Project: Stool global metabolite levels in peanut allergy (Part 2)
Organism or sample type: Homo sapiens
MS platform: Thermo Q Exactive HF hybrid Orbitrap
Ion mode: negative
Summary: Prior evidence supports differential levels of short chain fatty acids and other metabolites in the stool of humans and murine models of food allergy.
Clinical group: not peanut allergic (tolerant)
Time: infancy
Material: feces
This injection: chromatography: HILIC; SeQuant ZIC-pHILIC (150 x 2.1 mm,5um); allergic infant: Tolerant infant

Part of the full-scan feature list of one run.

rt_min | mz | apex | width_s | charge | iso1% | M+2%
9.50 | 216.0874 | 1.8e5 | 12 | - | - | -
9.50 | 112.0507 | 6.8e4 | 9 | - | - | -
9.50 | 311.1158 | 6.8e4 | 8 | - | - | -
9.50 | 117.0184 | 5.7e4 | 22 | - | - | -
9.50 | 203.0920 | 5.2e4 | 12 | - | - | -
9.50 | 319.0608 | 4.7e4 | 16 | - | - | -
9.50 | 401.1566 | 4.5e4 | 7 | - | - | -
9.50 | 381.1515 | 4.2e4 | 12 | - | - | -
9.50 | 339.1103 | 3.9e4 | 16 | - | - | -
9.52 | 383.1222 | 8.2e4 | 10 | - | - | -
9.52 | 339.0687 | 6.6e4 | 18 | - | - | -
9.52 | 365.0328 | 6.6e4 | 16 | - | - | -
9.52 | 117.0741 | 6.6e4 | 17 | - | - | -
9.52 | 168.0775 | 6.2e4 | 9 | - | - | -
9.52 | 381.0280 | 6.1e4 | 14 | - | - | -
9.52 | 301.1038 | 5.2e4 | 10 | - | - | -
9.52 | 292.0846 | 5.0e4 | 8 | - | - | -
9.52 | 365.0895 | 4.5e4 | 9 | - | - | -
9.52 | 332.1345 | 4.4e4 | 10 | - | - | -
9.52 | 365.1089 | 4.2e4 | 12 | - | - | -
9.52 | 246.1091 | 4.1e4 | 16 | - | - | -
9.54 | 287.0521 | 2.2e5 | 14 | 1 | 16 | -
9.54 | 287.0983 | 1.9e5 | 11 | - | - | -
9.54 | 385.0775 | 1.6e5 | 12 | - | - | -
9.54 | 180.1105 | 1.1e5 | 7 | - | - | -
9.54 | 387.1142 | 1.0e5 | 11 | - | - | -
9.54 | 180.0235 | 9.8e4 | 8 | - | - | -
9.54 | 252.0804 | 9.4e4 | 15 | - | - | -
9.54 | 409.0202 | 8.7e4 | 22 | - | - | -
9.54 | 75.0076 | 8.6e4 | 9 | - | - | -
9.54 | 128.0344 | 7.2e4 | 32 | - | - | -
9.54 | 89.0388 | 5.7e4 | 20 | - | - | -
9.54 | 315.0932 | 4.9e4 | 9 | - | - | -
9.54 | 192.0344 | 4.9e4 | 12 | - | - | -
9.54 | 317.1082 | 4.6e4 | 12 | - | - | -
9.54 | 269.0704 | 4.5e4 | 11 | - | - | -
9.54 | 160.0610 | 4.5e4 | 7 | - | - | -
9.54 | 124.0008 | 4.2e4 | 6 | - | - | -
9.54 | 242.0408 | 4.1e4 | 13 | - | - | -
9.54 | 156.0768 | 3.8e4 | 6 | - | - | -
9.57 | 138.5307 | 1.4e5 | 13 | - | - | -
9.57 | 200.0670 | 7.8e4 | 13 | - | - | -
9.57 | 144.0295 | 7.7e4 | 22 | - | - | -
9.57 | 221.0663 | 5.4e4 | 6 | - | - | -
9.57 | 134.6572 | 4.8e4 | 12 | - | - | -
9.57 | 135.4022 | 4.6e4 | 15 | - | - | -
9.57 | 419.1055 | 4.5e4 | 7 | - | - | -
9.57 | 212.0752 | 4.3e4 | 13 | - | - | -
9.60 | 96.9687 | 8.7e4 | 21 | - | - | -
9.60 | 426.1259 | 6.7e4 | 12 | - | - | -
9.62 | 415.0881 | 1.4e5 | 21 | - | - | -
9.62 | 373.0634 | 1.2e5 | 9 | - | - | -
9.62 | 278.0563 | 9.1e4 | 9 | - | - | -
9.62 | 102.0550 | 9.0e4 | 25 | - | - | -
9.62 | 111.0191 | 9.0e4 | 15 | - | - | -
9.62 | 370.0764 | 8.5e4 | 12 | - | - | -
9.62 | 89.0383 | 7.0e4 | 15 | - | - | -
9.62 | 393.6619 | 5.8e4 | 12 | 2 | 46 | -
9.62 | 151.0936 | 5.5e4 | 13 | - | - | -
9.62 | 189.0899 | 5.5e4 | 10 | - | - | -
9.62 | 313.0230 | 4.6e4 | 9 | - | - | -
9.62 | 129.0911 | 4.2e4 | 7 | - | - | -
9.65 | 278.0702 | 2.3e5 | 18 | - | - | -
9.65 | 95.9792 | 1.0e5 | 18 | - | - | -
9.65 | 87.0076 | 9.0e4 | 18 | - | - | -
9.65 | 91.0387 | 5.5e4 | 9 | - | - | -
9.65 | 253.1190 | 5.3e4 | 8 | - | - | -
9.65 | 197.0297 | 5.2e4 | 12 | - | - | -
9.65 | 123.5252 | 3.9e4 | 10 | - | - | -
9.65 | 413.1304 | 3.9e4 | 23 | - | - | -
9.65 | 455.0809 | 3.9e4 | 6 | - | - | -
9.67 | 180.0218 | 1.3e5 | 13 | - | - | -
9.67 | 124.0137 | 9.6e4 | 13 | - | - | -
9.67 | 76.9686 | 7.6e4 | 5 | - | - | -
9.67 | 164.0712 | 7.4e4 | 51 | - | - | -
9.67 | 115.0390 | 5.5e4 | 43 | - | - | -
9.67 | 145.0499 | 4.8e4 | 27 | - | - | -
9.67 | 91.0052 | 3.8e4 | 66 | - | - | -
9.70 | 117.0184 | 7.5e4 | 15 | - | - | -
9.70 | 282.2519 | 7.1e4 | 53 | - | - | -
9.70 | 86.0362 | 6.7e4 | 11 | - | - | -
9.70 | 121.0498 | 5.6e4 | 21 | - | - | -
9.70 | 352.1335 | 5.0e4 | 17 | - | - | -
9.70 | 135.0444 | 4.8e4 | 16 | - | - | -
9.70 | 404.1060 | 3.8e4 | 9 | - | - | -
9.72 | 182.0312 | 2.4e5 | 13 | - | - | -
9.72 | 236.0772 | 1.8e5 | 18 | - | - | -
9.72 | 262.0390 | 1.7e5 | 12 | - | - | -
9.72 | 250.0751 | 1.1e5 | 13 | - | - | -
9.72 | 335.1635 | 8.4e4 | 9 | - | - | -
9.72 | 143.0705 | 7.5e4 | 27 | - | - | -
9.72 | 343.0892 | 5.1e4 | 12 | - | - | -
9.72 | 202.0714 | 4.7e4 | 17 | - | - | -
9.72 | 89.0388 | 4.1e4 | 9 | - | - | -
9.72 | 239.0030 | 4.1e4 | 8 | - | - | -
9.74 | 383.1110 | 1.7e5 | 18 | - | - | -
9.74 | 334.9381 | 1.4e5 | 15 | - | - | -
9.74 | 171.0768 | 1.1e5 | 43 | - | - | -
9.74 | 463.0953 | 9.6e4 | 10 | - | - | -
9.74 | 289.1405 | 8.8e4 | 15 | - | - | -
9.74 | 261.9684 | 8.7e4 | 21 | - | - | -
9.74 | 260.1405 | 8.5e4 | 8 | - | - | -
9.74 | 230.0163 | 8.1e4 | 18 | - | - | -
9.74 | 101.0598 | 7.2e4 | 12 | - | - | -
9.74 | 75.0076 | 6.7e4 | 20 | - | - | -
9.74 | 220.0280 | 6.2e4 | 6 | - | - | -
9.74 | 553.1063 | 5.8e4 | 9 | - | - | -
9.74 | 222.9781 | 5.7e4 | 21 | - | - | -
9.74 | 416.0895 | 5.4e4 | 9 | - | - | -
9.74 | 276.0542 | 5.3e4 | 10 | - | - | -
9.74 | 166.5491 | 5.3e4 | 12 | - | - | -
9.74 | 525.0591 | 5.0e4 | 10 | - | - | -
9.74 | 72.9919 | 4.9e4 | 12 | - | - | -
9.74 | 364.9972 | 4.6e4 | 15 | - | - | -
9.74 | 174.9853 | 4.5e4 | 24 | - | - | -
9.74 | 221.0663 | 4.5e4 | 7 | - | - | -
9.77 | 503.0786 | 1.4e5 | 9 | - | - | -
9.77 | 121.0287 | 1.2e5 | 9 | - | - | -
9.77 | 149.0581 | 1.2e5 | 9 | - | - | -
9.77 | 124.0139 | 1.2e5 | 14 | - | - | -
9.77 | 375.0798 | 9.8e4 | 20 | - | - | -
9.77 | 671.1062 | 7.8e4 | 9 | - | - | -
9.77 | 95.9790 | 7.8e4 | 50 | - | - | -
9.77 | 388.1112 | 7.3e4 | 10 | - | - | -
9.77 | 74.9895 | 6.8e4 | 12 | - | - | -
9.77 | 112.0507 | 6.3e4 | 18 | - | - | -
9.77 | 283.0778 | 5.7e4 | 14 | - | - | -
9.77 | 321.0240 | 5.4e4 | 6 | - | - | -
9.77 | 324.0760 | 5.3e4 | 9 | - | - | -
9.77 | 166.0129 | 5.0e4 | 10 | - | - | -
9.77 | 379.0129 | 4.1e4 | 7 | - | - | -
9.80 | 166.5092 | 1.1e5 | 15 | - | - | -
9.80 | 167.5338 | 1.1e5 | 15 | - | - | -
9.80 | 115.0755 | 9.8e4 | 25 | - | - | -
9.80 | 129.0548 | 6.5e4 | 22 | - | - | -
9.80 | 90.0268 | 6.2e4 | 35 | - | - | -
9.80 | 243.0982 | 6.1e4 | 18 | - | - | -
9.80 | 103.0390 | 5.2e4 | 9 | - | - | -
9.80 | 113.0235 | 4.2e4 | 9 | - | - | -
9.80 | 107.8785 | 4.1e4 | 7 | - | - | -
9.80 | 365.1086 | 3.9e4 | 7 | - | - | -
9.80 | 377.0948 | 3.9e4 | 14 | - | - | -
9.80 | 77.9425 | 3.8e4 | 9 | - | - | -
9.82 | 167.0449 | 8.5e4 | 9 | - | - | -
9.82 | 158.0815 | 8.5e4 | 14 | - | - | -
9.82 | 345.0684 | 8.4e4 | 15 | - | - | -
9.82 | 89.0079 | 6.7e4 | 37 | - | - | -
9.82 | 85.0284 | 5.5e4 | 6 | - | - | -
9.82 | 220.0821 | 4.8e4 | 9 | - | - | -
9.82 | 215.0920 | 4.4e4 | 22 | - | - | -
9.84 | 152.9951 | 1.9e5 | 12 | - | - | -
9.84 | 386.0773 | 1.1e5 | 15 | 1 | 13 | -
9.84 | 149.0579 | 9.4e4 | 18 | - | - | -
9.84 | 128.0345 | 8.5e4 | 13 | - | - | -
9.84 | 91.0389 | 8.0e4 | 11 | - | - | -
9.84 | 228.0621 | 7.8e4 | 9 | - | - | -
9.84 | 190.0058 | 5.5e4 | 18 | - | - | -
9.84 | 183.0153 | 5.4e4 | 8 | - | - | -
9.84 | 358.0349 | 4.5e4 | 10 | - | - | -
9.84 | 100.0392 | 4.5e4 | 14 | - | - | -
9.84 | 246.9915 | 4.4e4 | 13 | - | - | -
9.87 | 157.1227 | 2.2e5 | 39 | - | - | -
9.87 | 178.0537 | 1.6e5 | 16 | - | - | -
9.87 | 121.0285 | 1.3e5 | 8 | - | - | -
9.87 | 193.0709 | 1.3e5 | 13 | - | - | -
9.87 | 171.1382 | 9.8e4 | 40 | - | - | -
9.87 | 331.0530 | 8.3e4 | 10 | - | - | -
9.87 | 281.0871 | 5.9e4 | 8 | - | - | -
9.87 | 158.0452 | 5.2e4 | 9 | - | - | -
9.87 | 92.0243 | 4.5e4 | 10 | - | - | -
9.87 | 96.9751 | 4.3e4 | 19 | - | - | -
9.87 | 117.0742 | 4.1e4 | 16 | - | - | -
9.87 | 148.0431 | 4.1e4 | 6 | - | - | -
9.87 | 103.0027 | 4.0e4 | 11 | - | - | -
9.89 | 165.0774 | 2.3e5 | 15 | - | - | -
9.89 | 412.1458 | 2.0e5 | 14 | 1 | 19 | -
9.89 | 115.0755 | 1.0e5 | 41 | - | - | -
9.89 | 228.9950 | 6.8e4 | 15 | - | - | -
9.89 | 221.0454 | 6.7e4 | 12 | - | - | -
9.89 | 112.0507 | 6.3e4 | 12 | - | - | -
9.89 | 92.0206 | 5.4e4 | 33 | - | - | -
9.89 | 147.0292 | 5.2e4 | 10 | - | - | -
9.89 | 114.9353 | 4.9e4 | 8 | - | - | -
9.89 | 233.1542 | 4.7e4 | 21 | - | - | -
9.92 | 101.0234 | 2.2e5 | 24 | - | - | -
9.92 | 365.0895 | 2.1e5 | 10 | - | - | -
9.92 | 353.0890 | 1.5e5 | 25 | - | - | -
9.92 | 410.1123 | 1.3e5 | 13 | - | - | -
9.92 | 386.1297 | 1.3e5 | 15 | - | - | -
9.92 | 339.0736 | 1.2e5 | 12 | - | - | -
9.92 | 80.0106 | 7.3e4 | 68 | - | - | -
9.92 | 113.0236 | 7.0e4 | 18 | - | - | -
9.92 | 178.0432 | 6.6e4 | 16 | - | - | -
9.92 | 111.0191 | 6.5e4 | 31 | - | - | -
9.92 | 308.0676 | 5.7e4 | 8 | - | - | -
9.92 | 355.0883 | 5.6e4 | 8 | - | - | -
9.92 | 293.0685 | 5.4e4 | 16 | - | - | -
9.92 | 131.0342 | 5.2e4 | 12 | - | - | -
9.92 | 131.0706 | 5.1e4 | 33 | - | - | -
9.92 | 349.0948 | 4.9e4 | 10 | - | - | -
9.92 | 391.1053 | 4.8e4 | 8 | - | - | -
9.92 | 381.0664 | 4.6e4 | 10 | - | - | -
9.92 | 338.0775 | 4.1e4 | 6 | - | - | -
9.95 | 135.0012 | 1.3e5 | 13 | - | - | -
9.95 | 253.0564 | 1.0e5 | 10 | - | - | -
9.95 | 245.0429 | 1.0e5 | 25 | - | - | -
9.95 | 201.0875 | 7.1e4 | 18 | - | - | -
9.95 | 275.0387 | 6.9e4 | 12 | - | - | -
9.95 | 174.0587 | 6.8e4 | 23 | - | - | -
9.95 | 364.0934 | 4.4e4 | 7 | - | - | -
9.95 | 100.0395 | 4.1e4 | 14 | - | - | -
9.95 | 334.0825 | 3.9e4 | 10 | - | - | -
9.97 | 331.0881 | 1.8e5 | 8 | - | - | -
9.97 | 309.0634 | 1.8e5 | 13 | - | - | -
9.97 | 254.0515 | 1.6e5 | 13 | - | - | -
9.97 | 345.1035 | 1.6e5 | 20 | 1 | 11 | -
9.97 | 335.0792 | 1.5e5 | 11 | - | - | -
9.97 | 279.0527 | 1.0e5 | 8 | - | - | -
9.97 | 369.1033 | 8.5e4 | 13 | - | - | -
9.97 | 119.0341 | 7.4e4 | 11 | - | - | -
9.97 | 206.1027 | 7.1e4 | 11 | - | - | -
9.97 | 123.9008 | 7.1e4 | 10 | - | - | -
9.97 | 257.0778 | 6.8e4 | 9 | - | - | -
9.97 | 203.0922 | 6.7e4 | 12 | - | - | -
9.97 | 375.1138 | 6.4e4 | 10 | - | - | -
9.97 | 76.9689 | 6.3e4 | 21 | - | - | -
9.97 | 235.1697 | 5.8e4 | 12 | - | - | -
9.97 | 96.9763 | 5.4e4 | 38 | - | - | -
9.97 | 199.1697 | 4.9e4 | 18 | - | - | -
9.97 | 271.0671 | 4.8e4 | 7 | - | - | -
9.97 | 93.0179 | 4.3e4 | 9 | - | - | -
9.97 | 115.0586 | 4.1e4 | 5 | - | - | -
9.99 | 180.0589 | 1.5e5 | 8 | - | - | -
9.99 | 341.1086 | 1.5e5 | 14 | - | - | -
9.99 | 103.0139 | 1.4e5 | 34 | - | - | -
9.99 | 323.0789 | 1.3e5 | 16 | - | - | -
9.99 | 401.1297 | 1.2e5 | 14 | - | - | -
9.99 | 266.0782 | 1.0e5 | 12 | - | - | -
9.99 | 379.1050 | 9.1e4 | 13 | - | - | -
9.99 | 161.0450 | 9.0e4 | 39 | - | - | -
9.99 | 143.0707 | 8.0e4 | 11 | - | - | -
9.99 | 301.0775 | 7.6e4 | 13 | - | - | -
9.99 | 164.0710 | 6.3e4 | 17 | - | - | -
9.99 | 132.5345 | 5.8e4 | 6 | - | - | -
9.99 | 292.1035 | 5.3e4 | 15 | - | - | -
9.99 | 249.0613 | 4.9e4 | 13 | - | - | -
9.99 | 80.9640 | 4.3e4 | 19 | - | - | -
9.99 | 364.9970 | 4.2e4 | 14 | - | - | -
10.01 | 171.0657 | 1.9e5 | 38 | 1 | 7 | 5
10.01 | 121.0287 | 1.3e5 | 16 | - | - | -
10.01 | 315.0932 | 9.0e4 | 12 | - | - | -
10.01 | 150.0484 | 8.4e4 | 7 | - | - | -
10.01 | 174.0767 | 7.2e4 | 9 | - | - | -
10.01 | 232.0824 | 6.9e4 | 8 | - | - | -
10.01 | 358.1429 | 4.8e4 | 10 | - | - | -
10.01 | 165.0189 | 3.8e4 | 14 | - | - | -
10.03 | 229.1302 | 1.1e5 | 15 | - | - | -
10.03 | 166.9568 | 5.8e4 | 13 | - | - | -
10.03 | 175.0243 | 5.5e4 | 25 | - | - | -
10.03 | 98.0237 | 4.3e4 | 26 | - | - | -
10.03 | 190.4302 | 3.8e4 | 8 | - | - | -
10.05 | 253.0927 | 6.3e4 | 13 | - | - | -
10.05 | 136.0501 | 6.1e4 | 17 | - | - | -
10.05 | 85.0282 | 5.2e4 | 15 | - | - | -
10.05 | 71.0127 | 4.4e4 | 28 | - | - | -
10.08 | 461.1295 | 5.0e4 | 12 | - | - | -
10.08 | 132.8670 | 4.3e4 | 5 | - | - | -
10.10 | 212.0672 | 7.9e4 | 16 | - | - | -
10.10 | 154.9979 | 5.7e4 | 15 | - | - | -
10.10 | 717.2950 | 4.3e4 | 14 | 1 | 51 | -
10.12 | 256.0592 | 1.2e5 | 9 | - | - | -
10.12 | 190.0505 | 9.3e4 | 19 | - | - | -
10.12 | 115.0756 | 8.7e4 | 33 | - | - | -
10.12 | 179.0983 | 7.9e4 | 15 | - | - | -
10.12 | 91.0388 | 5.0e4 | 12 | - | - | -
10.12 | 258.0560 | 4.2e4 | 14 | - | - | -
10.12 | 288.1198 | 3.9e4 | 13 | - | - | -
10.12 | 119.0342 | 3.8e4 | 31 | - | - | -
10.15 | 215.0324 | 2.2e5 | 15 | - | - | -
10.15 | 347.0844 | 1.3e5 | 24 | - | - | -
10.15 | 157.0501 | 6.2e4 | 15 | - | - | -
10.15 | 128.0347 | 3.9e4 | 11 | - | - | -
10.17 | 113.0600 | 9.8e4 | 13 | - | - | -
10.17 | 96.9519 | 8.6e4 | 15 | - | - | -
10.17 | 132.8671 | 8.1e4 | 13 | - | - | -
10.17 | 217.0296 | 7.2e4 | 15 | - | - | -
10.17 | 227.0324 | 4.8e4 | 13 | - | - | -
10.17 | 258.0734 | 3.8e4 | 14 | - | - | -
10.17 | 189.0330 | 3.8e4 | 10 | - | - | -
10.19 | 359.1194 | 7.3e4 | 11 | - | - | -
10.19 | 113.0595 | 6.4e4 | 10 | - | - | -
10.19 | 169.0560 | 5.4e4 | 12 | - | - | -
10.19 | 97.9718 | 4.6e4 | 10 | - | - | -
10.21 | 89.0389 | 5.0e4 | 11 | - | - | -
10.21 | 98.9478 | 4.8e4 | 14 | - | - | -
10.23 | 359.0479 | 1.5e5 | 12 | - | - | -
10.23 | 367.0996 | 1.5e5 | 19 | - | - | -
10.23 | 371.0832 | 1.4e5 | 10 | 1 | 15 | -
10.23 | 550.1369 | 1.4e5 | 19 | - | - | -
10.23 | 231.0982 | 9.5e4 | 26 | - | - | -
10.23 | 280.1038 | 8.0e4 | 19 | - | - | -
10.23 | 440.0664 | 7.3e4 | 11 | - | - | -
10.23 | 143.0708 | 6.1e4 | 10 | - | - | -
10.23 | 279.0721 | 6.0e4 | 22 | - | - | -
10.23 | 226.9962 | 5.4e4 | 14 | - | - | -
10.23 | 134.8642 | 5.4e4 | 15 | - | - | -
10.23 | 201.0764 | 5.0e4 | 19 | - | - | -
10.23 | 74.9607 | 4.7e4 | 9 | - | - | -
10.23 | 154.9980 | 4.6e4 | 8 | - | - | -
10.23 | 161.0562 | 4.5e4 | 27 | - | - | -
10.23 | 93.0002 | 3.9e4 | 66 | - | - | -
10.26 | 235.0456 | 2.2e5 | 15 | 1 | 11 | -
10.26 | 96.9858 | 1.5e5 | 13 | - | - | -
10.26 | 360.1203 | 1.4e5 | 15 | 1 | 19 | -
10.26 | 229.0021 | 5.4e4 | 14 | - | - | -
10.26 | 91.0389 | 5.3e4 | 24 | - | - | -
10.26 | 367.1355 | 5.2e4 | 14 | - | - | -
10.26 | 357.0675 | 4.2e4 | 9 | - | - | -
10.26 | 103.9980 | 4.0e4 | 10 | - | - | -
10.29 | 418.0843 | 1.5e5 | 13 | 1 | 18 | 27
10.29 | 383.0462 | 7.6e4 | 10 | - | - | -
10.29 | 98.9834 | 4.9e4 | 16 | - | - | -
10.29 | 111.0190 | 4.9e4 | 11 | - | - | -
10.29 | 369.1208 | 4.7e4 | 11 | - | - | -
10.31 | 574.1349 | 2.0e5 | 13 | 1 | 24 | -
10.31 | 297.0826 | 1.8e5 | 17 | 1 | 14 | -
10.31 | 316.1304 | 1.5e5 | 17 | 1 | 18 | -
10.31 | 85.0283 | 1.3e5 | 15 | - | - | -
10.31 | 96.9862 | 1.1e5 | 11 | - | - | -
10.31 | 289.0831 | 5.7e4 | 19 | - | - | -
10.31 | 94.0287 | 4.4e4 | 17 | - | - | -
10.31 | 115.0391 | 4.4e4 | 16 | - | - | -
10.31 | 321.0828 | 4.2e4 | 14 | - | - | -
10.34 | 132.8671 | 7.6e4 | 5 | - | - | -
10.34 | 232.0824 | 7.2e4 | 17 | - | - | -
10.34 | 313.1410 | 5.0e4 | 17 | - | - | -
10.34 | 551.1390 | 3.9e4 | 15 | - | - | -
10.37 | 245.0929 | 2.0e5 | 16 | 1 | 16 | -
10.37 | 381.0847 | 1.3e5 | 10 | - | - | -
10.37 | 95.9791 | 8.2e4 | 39 | - | - | -
10.37 | 103.0391 | 5.2e4 | 28 | - | - | -
10.37 | 151.0605 | 4.3e4 | 19 | - | - | -
10.37 | 170.8325 | 4.1e4 | 20 | - | - | -
10.40 | 243.0178 | 1.2e5 | 22 | - | - | -
10.40 | 373.0987 | 1.1e5 | 14 | - | - | -
10.40 | 123.9012 | 1.0e5 | 11 | - | - | -
10.40 | 323.1263 | 7.5e4 | 17 | 1 | 26 | -
10.40 | 540.1525 | 7.3e4 | 14 | - | - | -
10.40 | 264.0990 | 5.9e4 | 22 | - | - | -
10.40 | 130.0500 | 4.2e4 | 11 | - | - | -
10.40 | 168.8358 | 4.0e4 | 8 | - | - | -
10.42 | 206.0488 | 1.3e5 | 17 | - | - | -
10.42 | 400.1284 | 1.2e5 | 13 | - | - | -
10.42 | 285.0841 | 7.5e4 | 12 | - | - | -
10.42 | 132.0658 | 7.2e4 | 13 | - | - | -
10.42 | 169.5580 | 5.9e4 | 16 | - | - | -
10.42 | 121.0498 | 3.8e4 | 24 | - | - | -
10.45 | 338.2270 | 1.5e5 | 6 | - | - | -
10.45 | 157.1228 | 1.5e5 | 97 | - | - | -
10.45 | 189.0763 | 1.5e5 | 17 | - | - | -
10.45 | 189.0697 | 1.1e5 | 16 | - | - | -
10.45 | 252.0545 | 7.8e4 | 17 | - | - | -
10.45 | 168.5154 | 5.7e4 | 21 | - | - | -
10.45 | 316.1153 | 5.7e4 | 13 | - | - | -
10.45 | 182.0273 | 5.3e4 | 14 | - | - | -
10.45 | 214.0717 | 4.1e4 | 17 | - | - | -
10.45 | 151.0394 | 3.9e4 | 39 | - | - | -
10.45 | 267.0720 | 3.9e4 | 11 | - | - | -
10.48 | 192.0347 | 2.1e5 | 20 | - | - | -
10.48 | 245.1139 | 2.1e5 | 19 | - | - | -
10.48 | 691.2143 | 9.8e4 | 16 | 1 | 45 | -
10.48 | 163.0607 | 9.2e4 | 33 | - | - | -
10.48 | 370.1401 | 8.6e4 | 12 | - | - | -
10.48 | 246.0617 | 7.9e4 | 14 | - | - | -
10.48 | 304.1306 | 6.5e4 | 23 | - | - | -
10.48 | 279.0511 | 6.4e4 | 11 | - | - | -
10.48 | 98.0237 | 5.5e4 | 12 | - | - | -
10.48 | 245.0779 | 5.4e4 | 16 | - | - | -
10.48 | 176.0558 | 5.1e4 | 17 | - | - | -
10.48 | 92.0205 | 4.9e4 | 12 | - | - | -
10.48 | 134.9604 | 4.4e4 | 22 | - | - | -
10.48 | 115.0391 | 4.2e4 | 6 | - | - | -
10.48 | 125.8995 | 4.0e4 | 18 | - | - | -
10.48 | 93.0178 | 3.9e4 | 22 | - | - | -
10.50 | 169.5526 | 2.0e5 | 22 | 2 | 26 | -
10.50 | 243.1136 | 1.8e5 | 18 | 1 | 18 | -
10.50 | 259.0394 | 1.3e5 | 13 | - | - | -
10.50 | 218.0666 | 1.3e5 | 17 | - | - | -
10.50 | 103.0139 | 1.1e5 | 33 | - | - | -
10.50 | 123.9013 | 1.0e5 | 22 | - | - | -
10.50 | 207.0505 | 9.9e4 | 13 | - | - | -
10.50 | 215.0493 | 9.7e4 | 14 | - | - | -
10.50 | 191.0668 | 7.2e4 | 27 | - | - | -
10.50 | 111.0190 | 6.0e4 | 28 | - | - | -
10.50 | 117.0183 | 5.8e4 | 26 | - | - | -
10.50 | 131.0706 | 5.6e4 | 29 | - | - | -
10.50 | 340.1511 | 4.8e4 | 18 | - | - | -
10.50 | 237.0436 | 4.8e4 | 13 | - | - | -
10.52 | 204.0509 | 1.9e5 | 13 | - | - | -
10.52 | 181.0278 | 1.5e5 | 21 | - | - | -
